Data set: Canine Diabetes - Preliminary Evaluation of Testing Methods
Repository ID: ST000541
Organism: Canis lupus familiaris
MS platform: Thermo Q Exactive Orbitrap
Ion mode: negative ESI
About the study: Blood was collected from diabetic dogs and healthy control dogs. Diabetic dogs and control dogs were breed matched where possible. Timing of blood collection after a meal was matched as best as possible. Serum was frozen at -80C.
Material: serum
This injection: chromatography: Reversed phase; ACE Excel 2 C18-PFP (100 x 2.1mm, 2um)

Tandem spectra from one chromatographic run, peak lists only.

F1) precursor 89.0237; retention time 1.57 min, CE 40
60.9924 999
89.0241 179

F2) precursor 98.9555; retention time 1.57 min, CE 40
98.9557 999
72.9926 158
81.9527 47
71.0133 20
78.9588 10
80.9632 8

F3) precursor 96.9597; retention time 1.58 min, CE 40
96.9599 999
78.9585 77
79.9569 41

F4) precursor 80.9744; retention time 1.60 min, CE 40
72.6688 999

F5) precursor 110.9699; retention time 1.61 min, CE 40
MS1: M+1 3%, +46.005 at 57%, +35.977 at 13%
92.0836 999
65.9978 815
66.0293 800
68.0133 725

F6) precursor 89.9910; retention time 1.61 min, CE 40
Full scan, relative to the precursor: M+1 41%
60.9924 999
89.9911 54

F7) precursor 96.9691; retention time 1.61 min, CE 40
78.9585 999
79.9569 624

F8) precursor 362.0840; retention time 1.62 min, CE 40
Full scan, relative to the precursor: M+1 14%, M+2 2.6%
88.9876 999
60.9924 210

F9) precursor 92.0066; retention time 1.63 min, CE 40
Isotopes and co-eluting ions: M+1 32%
65.0138 999
62.9967 386
72.9927 204
60.9926 83

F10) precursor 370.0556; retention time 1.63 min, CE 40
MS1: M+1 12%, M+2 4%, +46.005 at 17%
96.9599 999

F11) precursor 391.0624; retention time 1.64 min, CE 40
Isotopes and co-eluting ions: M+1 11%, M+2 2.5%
88.9875 999
60.9924 205
125.0363 45

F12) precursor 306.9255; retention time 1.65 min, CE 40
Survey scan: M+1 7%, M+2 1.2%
144.9456 999
90.9711 288
216.9307 150

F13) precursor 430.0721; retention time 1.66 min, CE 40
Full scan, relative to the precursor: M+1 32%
92.0848 999
169.1157 279
82.9147 267
82.9097 261
175.8008 249
256.2632 242
107.0223 240
85.0861 227

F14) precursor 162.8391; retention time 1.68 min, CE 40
162.8391 999
118.9925 308
72.9926 78
59.0134 56
100.9879 41
159.2063 33

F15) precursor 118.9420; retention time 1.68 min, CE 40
118.9424 999
72.9927 876
75.0082 718
95.9520 382
100.9879 107

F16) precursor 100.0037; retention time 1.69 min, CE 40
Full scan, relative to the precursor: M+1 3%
72.9925 999
100.0037 130

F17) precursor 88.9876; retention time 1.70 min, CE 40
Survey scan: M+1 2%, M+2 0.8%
60.9924 999
88.9876 670

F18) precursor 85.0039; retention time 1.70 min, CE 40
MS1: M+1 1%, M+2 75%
85.0039 999
57.9928 54

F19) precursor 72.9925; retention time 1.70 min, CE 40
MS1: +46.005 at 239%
72.9925 999
68.5463 18

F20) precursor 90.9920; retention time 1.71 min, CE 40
62.9968 999
90.9924 813
60.9924 669
61.9959 400
72.9925 228

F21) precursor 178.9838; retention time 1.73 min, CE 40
88.9877 999
60.9925 239
59.0133 194
134.9681 148
71.0135 111
90.9979 78
134.9883 77

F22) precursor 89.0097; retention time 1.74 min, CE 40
60.9924 999

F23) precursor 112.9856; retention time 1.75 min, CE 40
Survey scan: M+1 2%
68.9952 999

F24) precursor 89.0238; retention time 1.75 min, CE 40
60.9924 999
89.0241 93

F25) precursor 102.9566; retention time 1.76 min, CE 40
59.0132 999
57.0338 120

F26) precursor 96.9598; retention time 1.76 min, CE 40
96.9599 999
78.9585 51
79.9569 47

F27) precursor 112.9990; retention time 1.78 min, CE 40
68.9952 999

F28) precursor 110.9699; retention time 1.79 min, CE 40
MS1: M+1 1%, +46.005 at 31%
85.7735 999
89.7496 941
87.4613 935
61.6533 883
72.4540 874
78.9586 806
64.6468 786
72.8030 769

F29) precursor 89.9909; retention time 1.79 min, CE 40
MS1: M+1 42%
60.9924 999
89.9912 48
61.9958 40

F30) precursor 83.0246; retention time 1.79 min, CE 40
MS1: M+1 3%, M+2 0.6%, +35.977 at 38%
83.0246 999
68.0011 23

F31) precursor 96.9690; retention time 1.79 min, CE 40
78.9585 999
79.9569 852

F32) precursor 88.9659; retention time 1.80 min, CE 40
60.9925 999

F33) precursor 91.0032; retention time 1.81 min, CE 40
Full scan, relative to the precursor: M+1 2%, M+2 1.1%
62.9967 999
60.9924 490
61.9959 409
72.9925 140

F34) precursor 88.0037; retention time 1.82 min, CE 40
60.9924 999
73.2763 41
74.2610 41

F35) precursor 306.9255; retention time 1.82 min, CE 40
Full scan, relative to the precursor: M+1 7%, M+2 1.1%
144.9456 999
90.9710 274
216.9305 164

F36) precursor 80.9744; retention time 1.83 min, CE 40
72.3521 999
50.7258 893
59.7536 841

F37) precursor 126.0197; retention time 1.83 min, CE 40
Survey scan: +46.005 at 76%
82.0294 999
92.0829 61
57.2688 44
103.4305 44

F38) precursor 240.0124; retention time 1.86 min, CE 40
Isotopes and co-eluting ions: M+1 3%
150.0171 999
88.9879 504
114.9520 500
168.0285 284
168.8896 216
128.0358 113
168.9258 107
92.0824 89
60.9926 76
142.8792 56
184.0419 55
185.1757 54
183.8346 49

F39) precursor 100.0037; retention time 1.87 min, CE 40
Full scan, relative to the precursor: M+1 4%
72.9925 999
100.0037 106

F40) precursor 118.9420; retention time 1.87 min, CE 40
72.9927 999
75.0082 857
118.9424 611
95.9522 361
100.9878 117

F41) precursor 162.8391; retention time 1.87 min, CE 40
162.8391 999
118.9928 364
92.0823 116
72.9926 110
73.0289 105
59.0132 87
100.9878 86
148.1916 54

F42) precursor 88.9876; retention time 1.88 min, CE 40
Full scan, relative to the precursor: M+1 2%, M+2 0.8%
60.9924 999
88.9876 699

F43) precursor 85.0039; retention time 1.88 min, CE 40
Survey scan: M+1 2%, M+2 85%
85.0039 999
57.9928 61
67.0504 7

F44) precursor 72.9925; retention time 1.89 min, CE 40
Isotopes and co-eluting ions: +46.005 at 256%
72.9925 999
52.6468 18
56.3615 15

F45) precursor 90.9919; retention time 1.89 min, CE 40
60.9924 999
62.9967 881
90.9922 612
61.9959 417
72.9926 219
63.0771 109

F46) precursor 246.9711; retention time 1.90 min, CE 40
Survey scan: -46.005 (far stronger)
116.9835 999
138.9653 474
128.9678 304
178.8951 267
166.1414 251

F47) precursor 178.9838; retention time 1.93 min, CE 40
88.9876 999
60.9924 232
59.0132 141
134.9680 109
134.9887 97
71.0133 86
90.9979 78

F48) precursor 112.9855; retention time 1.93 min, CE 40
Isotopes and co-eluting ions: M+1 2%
68.9952 999
112.9853 42

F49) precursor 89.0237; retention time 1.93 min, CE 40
60.9924 999
89.0241 41

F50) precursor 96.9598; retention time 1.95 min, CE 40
96.9599 999
78.9585 91
79.9569 40

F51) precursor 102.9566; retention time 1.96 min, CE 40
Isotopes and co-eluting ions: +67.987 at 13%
59.0131 999
92.0864 130
57.0337 50
74.9615 44

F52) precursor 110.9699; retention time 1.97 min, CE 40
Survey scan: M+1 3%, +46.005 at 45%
92.0845 999
78.9586 339
65.9982 289
66.0293 247
52.9725 209

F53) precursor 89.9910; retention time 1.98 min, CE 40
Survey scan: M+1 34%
60.9924 999
89.9911 50
61.9958 44

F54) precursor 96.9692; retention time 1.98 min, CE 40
78.9585 999
79.9568 388

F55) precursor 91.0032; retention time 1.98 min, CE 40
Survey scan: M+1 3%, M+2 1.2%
62.9967 999
61.9959 730
60.9924 576
72.9925 159

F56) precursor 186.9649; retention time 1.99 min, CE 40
88.9878 999
96.9600 784
60.9924 200
142.9398 74
158.9979 53

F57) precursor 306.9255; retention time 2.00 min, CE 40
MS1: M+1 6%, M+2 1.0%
144.9456 999
90.9710 276
216.9306 136

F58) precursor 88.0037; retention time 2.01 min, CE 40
60.9924 999
60.8031 47
60.7559 45

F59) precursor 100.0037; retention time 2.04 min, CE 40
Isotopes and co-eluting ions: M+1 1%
72.9925 999
100.0037 125

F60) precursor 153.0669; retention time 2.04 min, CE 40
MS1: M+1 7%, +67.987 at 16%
108.9889 999
64.9984 687
78.9586 510
125.0475 449
98.9843 411
92.0849 402
108.9686 107
96.9885 102
80.9650 99
126.0329 82
51.0090 76

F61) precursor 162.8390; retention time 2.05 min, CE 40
162.8392 999
118.9927 255
100.9878 76
73.0292 54
72.9925 44
76.0898 43
92.0858 42
59.0130 39
127.9247 36

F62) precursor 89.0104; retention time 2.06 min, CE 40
60.9924 999

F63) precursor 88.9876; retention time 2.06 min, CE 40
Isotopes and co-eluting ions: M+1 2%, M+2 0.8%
60.9924 999
88.9876 653
